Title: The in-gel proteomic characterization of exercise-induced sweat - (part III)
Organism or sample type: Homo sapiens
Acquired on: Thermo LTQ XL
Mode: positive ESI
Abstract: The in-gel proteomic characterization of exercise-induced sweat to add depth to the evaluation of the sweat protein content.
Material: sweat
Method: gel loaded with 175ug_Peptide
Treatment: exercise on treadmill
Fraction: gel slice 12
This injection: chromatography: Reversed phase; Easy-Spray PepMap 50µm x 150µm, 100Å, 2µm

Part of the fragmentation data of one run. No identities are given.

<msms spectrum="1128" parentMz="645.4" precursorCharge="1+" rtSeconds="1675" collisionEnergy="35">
<mz>471.3 530.9 532.0 551.2 552.2 567.6 571.0 582.4 586.0 601.0 609.0 610.3 611.3 614.8 622.9 625.0 626.2 626.8 627.5 628.5 636.5 645.4</mz>
<intensity>5 7 3 4 3 7 3 3 4 5 8 8 3 7 5 5 5 39 84 100 5 4</intensity>
</msms>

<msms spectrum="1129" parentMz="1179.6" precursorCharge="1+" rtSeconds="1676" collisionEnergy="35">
<mz>422.1 482.3 499.8 500.4 517.7 532.5 632.9 758.5 875.9 887.5 976.3 1033.2 1117.4 1123.6 1133.0 1135.1 1135.7 1143.6 1144.5 1161.3 1162.1 1162.8</mz>
<intensity>10 11 11 10 10 11 10 69 12 100 9 10 20 12 15 11 64 24 12 99 40 26</intensity>
</msms>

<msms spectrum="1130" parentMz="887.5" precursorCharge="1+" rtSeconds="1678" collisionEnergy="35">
<mz>517.2 567.4 592.4 751.0 758.5 772.8 790.7 826.6 827.5 832.9 842.4 843.5 848.2 850.8 851.6 852.5 857.0 867.0 868.8 869.7 870.6 872.5</mz>
<intensity>6 5 5 9 38 20 5 8 6 5 23 27 5 16 11 7 20 7 50 100 20 5</intensity>
</msms>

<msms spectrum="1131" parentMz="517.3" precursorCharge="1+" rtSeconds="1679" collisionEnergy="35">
<mz>286.1 402.9 422.9 424.0 437.4 443.3 455.3 459.0 471.0 473.2 475.8 481.0 482.2 483.3 487.2 488.9 497.0 498.7 499.4 500.1 507.9 517.4</mz>
<intensity>16 13 29 11 8 15 10 8 15 51 11 39 11 7 14 16 15 92 100 62 10 9</intensity>
</msms>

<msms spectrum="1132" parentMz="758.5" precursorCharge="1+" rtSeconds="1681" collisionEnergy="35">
<mz>500.0 621.8 643.9 645.0 671.2 693.7 698.6 711.7 712.8 714.4 721.9 722.7 729.6 731.7 735.8 736.4 739.6 740.6 741.5 743.3 748.2 749.0</mz>
<intensity>9 9 42 9 12 21 9 9 11 41 24 14 8 8 18 10 92 100 34 9 14 26</intensity>
</msms>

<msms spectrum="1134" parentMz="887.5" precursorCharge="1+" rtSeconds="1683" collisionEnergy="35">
<mz>638.3 740.8 750.8 758.4 772.8 825.0 838.6 840.9 841.9 842.7 843.6 851.0 851.6 853.7 856.7 857.5 865.6 866.7 868.6 869.5 870.7 872.7</mz>
<intensity>5 7 5 44 16 6 6 15 8 22 20 5 5 5 4 7 7 6 36 100 26 5</intensity>
</msms>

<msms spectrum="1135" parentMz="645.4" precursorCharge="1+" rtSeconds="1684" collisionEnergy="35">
<mz>530.9 550.8 551.9 567.5 585.6 598.8 600.9 601.6 606.9 608.1 609.0 610.0 613.2 616.2 618.0 623.7 624.9 626.7 627.5 628.5 635.6 636.6</mz>
<intensity>12 8 6 5 5 6 7 4 4 4 8 8 4 3 4 3 6 46 100 93 6 6</intensity>
</msms>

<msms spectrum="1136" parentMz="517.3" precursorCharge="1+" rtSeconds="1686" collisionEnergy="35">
<mz>175.1 215.2 286.2 403.0 423.0 424.0 438.4 443.3 459.1 470.7 473.1 474.2 480.9 482.1 483.3 487.1 489.0 496.9 498.3 499.1 500.3 507.9</mz>
<intensity>4 3 3 6 10 3 3 8 5 4 17 4 16 9 4 4 4 4 8 100 25 4</intensity>
</msms>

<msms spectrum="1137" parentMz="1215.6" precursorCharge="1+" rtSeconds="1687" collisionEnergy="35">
<mz>610.2 709.5 804.2 840.4 904.7 1013.5 1014.8 1034.5 1069.7 1154.5 1166.9 1179.6 1180.5 1183.0 1189.0 1192.9 1194.1 1195.4 1196.9 1197.6 1198.5 1200.2</mz>
<intensity>8 20 7 6 8 5 7 8 5 5 10 8 9 5 6 6 6 19 29 100 14 6</intensity>
</msms>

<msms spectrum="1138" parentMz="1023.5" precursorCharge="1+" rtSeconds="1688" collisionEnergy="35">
<mz>628.3 669.4 686.5 697.1 698.0 715.2 733.4 816.3 834.3 849.4 855.5 873.3 886.4 891.2 908.6 960.9 965.8 987.3 988.4 1004.3 1005.4 1006.4</mz>
<intensity>11 18 100 7 5 7 19 10 6 35 6 11 5 9 10 5 5 9 7 17 33 24</intensity>
</msms>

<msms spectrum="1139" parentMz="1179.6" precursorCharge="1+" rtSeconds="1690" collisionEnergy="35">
<mz>422.4 482.4 717.1 758.5 869.4 887.0 887.6 1043.7 1063.7 1064.9 1069.5 1118.8 1131.5 1134.0 1135.7 1136.8 1143.9 1148.5 1152.4 1160.7 1161.7 1162.7</mz>
<intensity>12 10 11 93 19 12 80 10 13 11 9 11 15 9 56 11 23 14 12 15 100 25</intensity>
</msms>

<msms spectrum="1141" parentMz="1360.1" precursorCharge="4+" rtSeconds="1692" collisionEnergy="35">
<mz>1148.6 1213.5 1219.1 1234.1 1262.7 1311.1 1315.6 1323.2 1329.8 1331.6 1333.0 1334.0 1337.7 1341.4 1555.7 1558.2 1618.3 1658.3 1752.4 1758.2 1804.8 1809.5</mz>
<intensity>33 31 32 26 33 23 46 29 100 41 56 54 29 78 23 37 25 36 30 24 23 36</intensity>
</msms>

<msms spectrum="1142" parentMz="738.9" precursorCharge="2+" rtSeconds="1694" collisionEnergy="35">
<mz>359.3 376.2 489.3 490.3 534.7 588.3 590.6 608.3 623.9 625.1 645.9 664.6 694.2 703.0 720.1 721.0 722.0 830.5 970.6 987.5 1100.7 1215.8</mz>
<intensity>13 10 33 11 11 15 12 11 14 18 11 10 12 18 54 100 11 17 12 12 13 11</intensity>
</msms>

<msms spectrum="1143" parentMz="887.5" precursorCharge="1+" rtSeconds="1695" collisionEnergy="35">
<mz>353.2 751.0 751.7 758.6 772.2 772.9 773.6 793.6 824.3 825.8 827.7 840.8 842.4 843.5 850.4 851.5 856.0 857.5 868.8 869.6 870.4 871.7</mz>
<intensity>5 7 5 28 8 11 5 5 6 7 8 8 16 25 6 14 4 9 60 100 18 7</intensity>
</msms>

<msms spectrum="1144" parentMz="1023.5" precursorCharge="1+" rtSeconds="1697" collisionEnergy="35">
<mz>620.4 669.3 685.8 686.4 697.4 715.3 716.4 733.5 798.4 816.5 834.7 849.4 891.5 908.5 909.6 965.5 976.6 979.4 1003.0 1004.2 1005.1 1006.4</mz>
<intensity>5 14 5 100 5 13 6 13 11 6 5 29 11 8 5 5 5 6 6 5 47 14</intensity>
</msms>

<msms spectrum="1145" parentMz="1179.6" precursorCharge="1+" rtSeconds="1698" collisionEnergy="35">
<mz>353.1 472.2 535.3 758.6 776.3 801.4 869.6 887.6 1052.6 1071.4 1076.4 1101.1 1119.7 1133.5 1135.5 1140.9 1143.6 1144.7 1151.1 1159.0 1161.4 1162.7</mz>
<intensity>9 8 8 61 8 7 24 82 9 8 17 8 7 8 26 25 32 23 8 16 100 12</intensity>
</msms>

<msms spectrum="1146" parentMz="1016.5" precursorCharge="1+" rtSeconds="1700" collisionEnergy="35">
<mz>371.5 594.6 696.3 758.5 767.5 857.8 887.6 901.5 922.9 937.6 962.5 965.1 966.1 972.2 979.5 980.2 993.9 997.0 998.0 998.7 999.6 1003.0</mz>
<intensity>6 5 6 38 5 10 15 15 5 6 14 10 6 10 5 8 6 9 37 100 15 8</intensity>
</msms>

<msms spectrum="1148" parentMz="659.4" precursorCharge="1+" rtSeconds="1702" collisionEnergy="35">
<mz>485.4 522.7 545.0 564.9 565.9 581.4 597.5 612.8 615.1 617.8 620.8 622.7 623.6 624.4 630.3 631.2 638.8 640.7 641.5 642.4 649.9 659.6</mz>
<intensity>3 5 11 5 4 8 3 3 9 2 4 10 7 3 4 3 7 33 100 96 6 2</intensity>
</msms>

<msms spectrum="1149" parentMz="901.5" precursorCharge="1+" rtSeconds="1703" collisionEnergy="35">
<mz>353.4 535.3 536.4 553.2 642.3 652.0 765.1 766.1 772.6 786.7 839.5 841.7 855.2 857.4 864.6 865.4 866.5 879.8 881.1 882.5 883.5 884.5</mz>
<intensity>3 5 3 6 4 5 5 3 24 6 7 4 4 9 6 3 4 3 4 15 100 17</intensity>
</msms>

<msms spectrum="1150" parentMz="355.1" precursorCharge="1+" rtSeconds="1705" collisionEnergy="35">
<mz>260.9 267.0 270.2 284.4 285.1 309.0 310.7 311.4 319.0 325.9 327.0 336.3 337.0 338.2 339.1 354.9</mz>
<intensity>3 100 2 2 9 3 8 3 4 2 5 21 49 10 5 3</intensity>
</msms>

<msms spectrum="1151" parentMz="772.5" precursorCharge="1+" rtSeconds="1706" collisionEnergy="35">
<mz>657.9 676.1 677.8 683.8 709.0 712.6 713.8 725.7 726.7 727.9 728.5 735.1 735.9 736.7 740.1 741.9 748.3 750.3 752.2 753.6 754.5 755.5</mz>
<intensity>58 11 12 12 15 24 13 20 11 15 36 12 29 18 24 14 15 22 14 95 100 31</intensity>
</msms>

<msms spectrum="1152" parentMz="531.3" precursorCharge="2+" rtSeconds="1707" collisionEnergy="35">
<mz>314.3 331.2 367.3 394.9 417.1 437.0 437.8 469.3 485.0 486.4 487.3 489.4 493.1 494.8 495.6 496.5 500.7 511.1 512.3 513.2 514.3 521.6</mz>
<intensity>6 4 4 4 9 11 8 4 5 5 20 4 6 7 4 4 4 7 15 100 23 6</intensity>
</msms>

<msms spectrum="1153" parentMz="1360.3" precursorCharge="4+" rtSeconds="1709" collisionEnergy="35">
<mz>696.2 904.0 1218.8 1224.4 1301.0 1308.0 1321.6 1329.6 1331.7 1333.3 1334.1 1336.1 1340.7 1341.9 1342.8 1447.3 1469.1 1483.9 1571.5 1619.3 1684.6 1685.3</mz>
<intensity>28 38 43 25 29 26 36 57 56 35 60 25 61 100 44 37 29 52 32 28 30 39</intensity>
</msms>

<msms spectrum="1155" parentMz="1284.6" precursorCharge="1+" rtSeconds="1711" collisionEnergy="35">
<mz>630.4 702.1 744.4 895.4 912.5 930.6 948.3 981.7 1005.4 1056.7 1113.7 1153.8 1170.2 1170.8 1236.7 1239.5 1248.0 1249.1 1249.8 1254.6 1266.6 1267.6</mz>
<intensity>8 5 6 5 8 5 6 11 7 6 8 5 14 11 14 6 7 16 10 10 100 48</intensity>
</msms>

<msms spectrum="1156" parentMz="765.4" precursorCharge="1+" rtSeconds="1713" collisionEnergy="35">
<mz>429.3 486.2 573.3 629.1 650.7 651.5 690.7 701.7 705.9 717.4 718.8 728.8 729.5 730.4 731.4 735.2 743.1 744.8 746.0 746.7 747.5 748.5</mz>
<intensity>13 12 12 13 12 15 9 9 9 16 12 19 15 38 10 10 9 19 15 56 100 61</intensity>
</msms>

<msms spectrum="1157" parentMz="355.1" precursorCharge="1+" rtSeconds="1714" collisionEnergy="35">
<mz>226.2 240.1 242.1 253.2 267.0 270.1 283.0 285.0 308.5 309.4 311.0 314.0 318.9 319.9 327.1 335.0 336.3 337.0 338.0 339.1 354.9</mz>
<intensity>3 2 2 3 100 3 2 18 2 3 4 5 3 2 4 2 12 50 7 4 7</intensity>
</msms>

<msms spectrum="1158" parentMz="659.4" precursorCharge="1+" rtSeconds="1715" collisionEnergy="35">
<mz>522.9 544.8 545.9 562.6 564.9 565.8 581.2 587.0 599.9 612.8 615.1 616.3 622.9 624.4 629.1 637.5 638.8 640.0 640.8 641.5 642.4 649.6</mz>
<intensity>6 20 9 6 6 7 5 5 7 5 10 5 29 12 5 5 12 15 66 91 100 5</intensity>
</msms>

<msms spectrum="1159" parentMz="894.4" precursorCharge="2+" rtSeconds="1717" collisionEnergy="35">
<mz>768.7 780.0 800.3 824.8 834.6 847.9 849.7 850.5 857.8 861.8 864.7 870.7 871.7 873.9 875.7 876.5 877.5 879.5 880.3 885.8 1613.4 1631.8</mz>
<intensity>15 22 13 13 11 19 12 17 16 23 15 11 18 16 80 60 23 32 15 100 14 11</intensity>
</msms>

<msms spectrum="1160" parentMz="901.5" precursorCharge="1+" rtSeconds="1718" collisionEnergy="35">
<mz>652.5 690.3 772.6 786.2 787.0 837.8 838.6 840.9 841.9 854.8 855.7 856.5 857.6 862.4 864.8 865.6 873.5 880.7 881.9 883.1 883.7 884.6</mz>
<intensity>7 8 29 11 17 7 8 7 7 10 7 11 15 8 17 20 10 20 9 69 100 35</intensity>
</msms>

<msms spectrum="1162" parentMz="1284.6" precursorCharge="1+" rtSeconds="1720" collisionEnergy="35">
<mz>748.5 948.4 965.9 1019.5 1056.4 1092.5 1113.8 1152.9 1156.7 1170.4 1217.4 1231.8 1236.4 1239.9 1248.6 1249.6 1251.4 1254.1 1254.8 1265.3 1266.6 1267.7</mz>
<intensity>7 6 7 5 14 12 7 6 9 9 7 6 7 9 28 26 5 8 9 18 100 72</intensity>
</msms>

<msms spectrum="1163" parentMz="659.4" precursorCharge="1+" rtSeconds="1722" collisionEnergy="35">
<mz>523.0 544.8 545.7 564.9 566.0 581.4 588.0 596.0 597.1 612.9 613.7 615.2 622.2 623.1 624.1 631.3 635.6 636.9 639.0 640.4 641.3 642.4</mz>
<intensity>4 11 6 10 5 5 3 4 4 7 4 8 4 12 5 4 4 4 8 29 100 50</intensity>
</msms>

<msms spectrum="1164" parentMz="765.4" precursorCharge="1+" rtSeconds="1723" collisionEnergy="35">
<mz>429.3 486.1 612.7 620.4 628.8 629.6 650.8 651.5 702.8 705.7 711.3 717.2 718.8 720.5 721.9 728.9 730.2 734.5 745.0 746.7 747.5 748.4</mz>
<intensity>10 8 8 11 12 11 30 16 16 10 9 27 8 8 13 30 58 7 22 100 66 53</intensity>
</msms>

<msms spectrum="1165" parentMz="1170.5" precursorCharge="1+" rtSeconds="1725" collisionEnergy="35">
<mz>535.2 705.1 748.9 816.7 825.3 891.8 961.6 981.6 1000.2 1014.3 1056.6 1117.8 1122.3 1129.8 1132.8 1134.3 1140.2 1140.9 1150.0 1151.8 1152.7 1154.9</mz>
<intensity>7 9 8 7 8 7 13 15 7 9 16 9 9 35 8 7 13 10 9 32 100 18</intensity>
</msms>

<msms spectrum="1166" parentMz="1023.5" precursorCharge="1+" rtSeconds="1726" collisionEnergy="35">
<mz>685.9 686.5 724.8 733.3 849.5 873.0 887.1 891.2 894.6 908.3 909.0 934.9 963.9 969.1 976.9 979.3 986.9 988.1 995.8 1004.6 1005.4 1006.4</mz>
<intensity>35 100 11 16 30 10 9 21 10 17 12 10 11 10 17 15 18 10 13 35 51 28</intensity>
</msms>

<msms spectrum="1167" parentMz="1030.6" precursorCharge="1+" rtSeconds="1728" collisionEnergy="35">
<mz>772.6 901.3 915.9 921.9 956.8 966.4 968.6 970.6 976.5 977.5 978.7 983.9 986.6 990.4 994.4 995.5 997.0 1010.0 1011.0 1012.0 1012.7 1013.4</mz>
<intensity>28 11 13 5 11 5 8 5 11 9 9 10 10 7 7 10 10 12 13 48 100 19</intensity>
</msms>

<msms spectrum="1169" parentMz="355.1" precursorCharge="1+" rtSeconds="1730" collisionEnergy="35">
<mz>226.2 241.1 261.0 267.0 269.2 284.9 309.1 310.3 311.2 313.0 314.0 319.1 325.4 326.4 327.2 334.9 336.9 338.1 339.1</mz>
<intensity>4 4 4 100 3 9 3 4 4 2 6 3 2 3 4 3 69 8 4</intensity>
</msms>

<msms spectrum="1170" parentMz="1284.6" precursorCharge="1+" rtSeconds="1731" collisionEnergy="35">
<mz>630.3 748.6 765.6 852.4 903.6 912.8 1039.0 1112.6 1170.6 1180.0 1224.5 1230.2 1236.7 1240.6 1248.2 1249.1 1249.8 1254.0 1254.8 1265.8 1266.7 1267.8</mz>
<intensity>5 11 7 6 5 5 5 5 12 7 13 5 11 10 10 11 22 11 10 12 100 33</intensity>
</msms>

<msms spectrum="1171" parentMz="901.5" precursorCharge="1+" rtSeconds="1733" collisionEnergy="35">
<mz>481.3 553.5 690.3 724.3 765.7 772.0 772.7 774.9 786.8 831.6 841.7 855.8 857.1 857.8 865.0 866.1 873.6 880.8 882.1 882.7 883.5 884.4</mz>
<intensity>7 6 6 7 9 8 15 5 28 5 7 6 5 9 10 17 8 6 9 30 100 19</intensity>
</msms>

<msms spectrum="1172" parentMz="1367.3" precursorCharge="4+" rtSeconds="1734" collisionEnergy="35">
<mz>912.5 1072.8 1270.1 1294.8 1301.1 1306.5 1319.7 1322.2 1323.5 1336.7 1337.6 1338.7 1343.2 1345.0 1349.9 1462.1 1465.2 1538.5 1544.5 1585.3 1627.3 1633.6</mz>
<intensity>18 18 17 16 17 26 29 22 17 21 28 26 21 100 28 21 16 16 16 34 22 26</intensity>
</msms>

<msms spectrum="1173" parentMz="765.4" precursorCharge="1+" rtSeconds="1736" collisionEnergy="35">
<mz>429.2 486.5 628.8 637.4 650.8 651.7 670.7 705.6 718.9 723.7 724.9 726.8 729.1 730.5 733.3 735.2 743.3 744.6 745.4 746.8 747.7 748.6</mz>
<intensity>10 9 12 10 43 12 13 19 14 10 9 10 38 19 11 9 9 10 14 87 100 29</intensity>
</msms>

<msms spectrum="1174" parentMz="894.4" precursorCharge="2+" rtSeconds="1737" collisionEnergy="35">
<mz>664.0 777.5 779.5 780.2 822.4 840.2 847.5 849.1 850.3 857.8 858.5 861.2 862.3 863.9 870.5 873.8 875.6 876.6 877.4 879.7 885.3 1631.5</mz>
<intensity>12 31 12 34 12 15 16 37 13 35 15 20 26 12 32 13 66 100 17 33 32 14</intensity>
</msms>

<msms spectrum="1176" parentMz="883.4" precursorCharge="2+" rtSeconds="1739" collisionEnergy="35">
<mz>580.4 637.4 638.4 708.6 723.2 757.5 765.5 766.6 836.5 846.7 847.8 854.6 864.6 865.7 912.5 1056.4 1111.3 1129.6 1170.5 1227.9 1284.7 1285.7</mz>
<intensity>12 64 15 15 25 16 67 58 15 14 12 15 17 100 33 19 13 15 22 15 24 16</intensity>
</msms>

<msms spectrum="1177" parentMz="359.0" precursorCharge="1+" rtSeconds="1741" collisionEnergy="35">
<mz>212.1 264.9 269.1 270.0 288.1 296.9 301.0 314.2 315.1 316.2 318.0 323.0 326.9 331.1 338.8 340.1 341.0 342.1 358.7</mz>
<intensity>2 2 2 3 2 2 3 5 8 3 5 3 3 3 5 11 100 11 11</intensity>
</msms>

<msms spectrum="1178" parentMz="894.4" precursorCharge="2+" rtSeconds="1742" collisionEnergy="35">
<mz>733.9 758.8 768.7 779.7 834.2 839.6 848.0 849.0 849.7 855.8 857.9 862.1 863.6 867.3 874.3 875.3 876.0 876.9 877.8 879.5 885.6 1632.5</mz>
<intensity>10 10 16 54 16 14 26 17 13 12 31 15 9 14 20 23 100 38 12 23 72 12</intensity>
</msms>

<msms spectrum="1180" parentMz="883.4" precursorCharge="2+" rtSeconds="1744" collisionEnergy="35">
<mz>580.5 637.4 708.3 757.3 765.4 766.6 768.9 800.9 836.4 846.7 847.7 856.4 864.6 865.5 866.9 912.5 983.5 1111.5 1113.7 1170.7 1227.6 1284.7</mz>
<intensity>20 78 29 17 67 75 28 18 19 26 17 19 94 100 19 56 21 20 20 18 19 34</intensity>
</msms>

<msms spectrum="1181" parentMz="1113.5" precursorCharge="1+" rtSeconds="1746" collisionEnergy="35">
<mz>486.5 748.8 921.3 977.7 980.9 1026.9 1059.3 1065.8 1071.5 1077.0 1077.6 1078.6 1081.8 1083.3 1084.0 1088.8 1092.0 1092.8 1095.0 1095.7 1096.7 1099.2</mz>
<intensity>7 9 10 10 19 9 14 14 18 10 8 10 21 18 11 14 14 10 100 53 37 9</intensity>
</msms>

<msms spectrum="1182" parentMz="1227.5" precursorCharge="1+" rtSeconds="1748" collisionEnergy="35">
<mz>498.1 669.5 691.3 734.5 1035.8 1095.2 1113.8 1131.8 1166.2 1167.4 1179.8 1183.3 1185.1 1191.8 1192.6 1195.9 1200.5 1208.7 1209.6 1210.6 1211.3 1213.0</mz>
<intensity>9 9 9 9 12 11 21 12 11 19 22 18 9 11 26 25 12 16 100 20 19 13</intensity>
</msms>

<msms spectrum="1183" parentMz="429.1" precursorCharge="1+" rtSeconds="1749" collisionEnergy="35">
<mz>314.0 335.0 341.1 353.0 354.5 356.8 358.2 358.8 368.3 371.1 382.5 385.1 386.1 387.9 393.0 400.6 408.0 409.1 410.3 411.0 412.1 428.8</mz>
<intensity>4 18 74 3 4 7 4 7 4 5 6 10 4 9 14 7 4 8 55 100 10 10</intensity>
</msms>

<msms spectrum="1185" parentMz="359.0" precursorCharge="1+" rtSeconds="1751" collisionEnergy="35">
<mz>129.1 175.1 265.0 269.1 270.0 283.3 297.2 300.9 312.5 315.0 318.0 323.0 324.4 327.0 330.9 338.9 340.3 341.0 342.0 359.0</mz>
<intensity>2 2 5 3 4 2 3 2 3 6 6 4 4 3 5 4 17 100 11 5</intensity>
</msms>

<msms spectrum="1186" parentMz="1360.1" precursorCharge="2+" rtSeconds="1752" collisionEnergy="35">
<mz>1071.2 1080.8 1128.4 1241.6 1265.1 1281.9 1284.2 1314.6 1315.5 1331.5 1336.7 1337.9 1338.8 1342.3 1381.7 1413.1 1422.4 1511.3 1626.3 1654.8 1669.7 1994.8</mz>
<intensity>36 39 34 65 86 45 46 34 46 37 66 100 80 98 36 41 31 56 30 64 43 41</intensity>
</msms>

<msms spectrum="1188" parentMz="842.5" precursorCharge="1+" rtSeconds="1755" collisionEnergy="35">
<mz>436.3 454.6 727.8 745.6 748.9 752.0 770.3 780.3 781.8 782.8 797.4 798.5 799.3 804.0 805.9 806.8 811.9 820.6 821.9 823.3 824.3 825.3</mz>
<intensity>12 8 18 9 7 8 7 21 13 8 12 25 7 16 14 9 8 8 7 41 100 26</intensity>
</msms>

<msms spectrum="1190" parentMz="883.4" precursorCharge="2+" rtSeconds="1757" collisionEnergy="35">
<mz>580.3 637.4 638.4 708.4 713.7 723.1 765.4 766.5 768.9 848.0 865.4 866.2 912.5 913.5 983.3 999.5 1056.3 1057.5 1111.3 1113.6 1170.9 1284.7</mz>
<intensity>17 49 14 20 22 25 60 49 12 19 100 56 30 14 24 16 12 16 15 13 13 19</intensity>
</msms>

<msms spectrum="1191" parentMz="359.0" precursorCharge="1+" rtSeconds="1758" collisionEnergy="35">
<mz>229.1 264.8 269.0 270.1 271.1 279.1 287.1 299.0 301.0 313.1 314.2 315.1 316.1 317.9 323.2 327.0 331.1 338.6 340.3 341.0 342.0 358.8</mz>
<intensity>4 4 4 6 3 3 3 3 4 3 4 9 4 3 4 4 5 8 27 100 8 8</intensity>
</msms>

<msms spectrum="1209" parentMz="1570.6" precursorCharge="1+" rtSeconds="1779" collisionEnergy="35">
<mz>582.2 953.6 963.4 1108.9 1142.4 1224.2 1331.5 1387.7 1411.7 1417.1 1434.9 1457.2 1475.6 1477.1 1510.3 1526.3 1527.7 1534.0 1534.8 1535.6 1541.7 1553.6</mz>
<intensity>13 20 15 17 24 22 30 36 25 18 24 100 54 23 28 24 20 49 21 14 93 28</intensity>
</msms>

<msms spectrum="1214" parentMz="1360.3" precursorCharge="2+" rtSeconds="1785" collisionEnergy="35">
<mz>712.5 1082.0 1084.3 1085.5 1117.8 1209.8 1218.4 1276.5 1278.5 1283.7 1315.0 1322.4 1331.7 1333.1 1341.7 1342.7 1589.2 1612.6 1630.5 1712.3 1744.8 1870.1</mz>
<intensity>44 40 42 37 53 40 62 43 61 98 63 84 42 47 100 70 40 41 43 57 77 38</intensity>
</msms>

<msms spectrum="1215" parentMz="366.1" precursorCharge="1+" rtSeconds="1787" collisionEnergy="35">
<mz>138.0 144.1 168.0 186.2 204.1 289.9 294.0 312.0 320.2 321.3 322.0 323.2 324.5 325.1 330.0 331.0 338.1 339.2 346.1 347.9 348.9 365.8</mz>
<intensity>20 5 13 14 38 6 6 4 7 5 8 6 5 14 5 5 7 4 4 100 24 14</intensity>
</msms>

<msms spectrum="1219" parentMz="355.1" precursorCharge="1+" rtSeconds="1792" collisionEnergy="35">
<mz>261.0 266.9 270.1 284.9 295.4 308.3 309.1 310.3 311.3 314.0 327.1 335.3 336.3 336.9 338.0 339.0 354.9</mz>
<intensity>4 100 3 14 3 2 3 4 3 3 3 3 7 53 6 5 6</intensity>
</msms>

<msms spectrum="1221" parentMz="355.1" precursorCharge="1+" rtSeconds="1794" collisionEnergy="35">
<mz>260.9 267.1 269.1 284.9 297.2 309.2 311.0 313.0 313.9 319.0 326.5 335.0 336.3 336.9 337.8 339.0 354.8</mz>
<intensity>5 100 4 11 2 4 6 2 3 3 2 4 12 38 8 5 4</intensity>
</msms>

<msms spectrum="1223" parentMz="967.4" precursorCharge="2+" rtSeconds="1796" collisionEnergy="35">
<mz>724.1 764.8 795.3 830.4 835.3 843.0 853.0 861.5 868.4 892.6 901.6 909.0 922.8 926.3 931.1 934.8 947.0 948.2 949.0 949.8 950.6 1326.4</mz>
<intensity>33 22 24 30 43 30 72 62 20 35 44 17 18 29 60 36 18 68 100 85 34 22</intensity>
</msms>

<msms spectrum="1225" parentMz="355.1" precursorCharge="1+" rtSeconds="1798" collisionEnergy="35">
<mz>260.8 267.0 284.4 285.1 297.1 309.1 311.1 313.8 326.9 327.8 336.9 337.9 339.1 354.8</mz>
<intensity>3 100 5 9 3 2 5 5 5 3 49 6 5 4</intensity>
</msms>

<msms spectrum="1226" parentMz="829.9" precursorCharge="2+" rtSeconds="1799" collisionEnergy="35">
<mz>580.4 581.5 693.6 694.6 715.7 783.9 792.1 793.1 793.9 809.7 811.0 811.7 812.6 863.5 947.4 965.6 966.6 1021.7 1060.5 1078.6 1079.7 1166.7</mz>
<intensity>33 17 35 16 25 14 16 29 20 12 31 100 34 18 13 15 17 12 12 23 13 12</intensity>
</msms>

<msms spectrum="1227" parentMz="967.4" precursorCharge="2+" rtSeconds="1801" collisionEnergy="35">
<mz>723.9 779.2 786.2 787.0 799.9 812.6 833.1 835.2 852.9 853.6 861.6 892.7 901.9 931.5 932.4 937.6 949.1 949.8 950.5 1427.2 1457.7 1722.8</mz>
<intensity>24 21 66 19 26 23 18 17 32 70 100 56 29 29 21 23 78 41 51 18 32 22</intensity>
</msms>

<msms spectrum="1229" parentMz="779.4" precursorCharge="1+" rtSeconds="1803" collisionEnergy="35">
<mz>480.2 551.3 647.3 664.7 666.2 707.4 715.2 716.1 719.2 732.8 734.4 742.9 743.6 744.4 749.2 751.2 757.1 758.9 760.8 761.6 762.5 769.5</mz>
<intensity>20 13 15 100 27 13 13 15 13 14 24 30 22 15 18 20 16 20 100 82 54 14</intensity>
</msms>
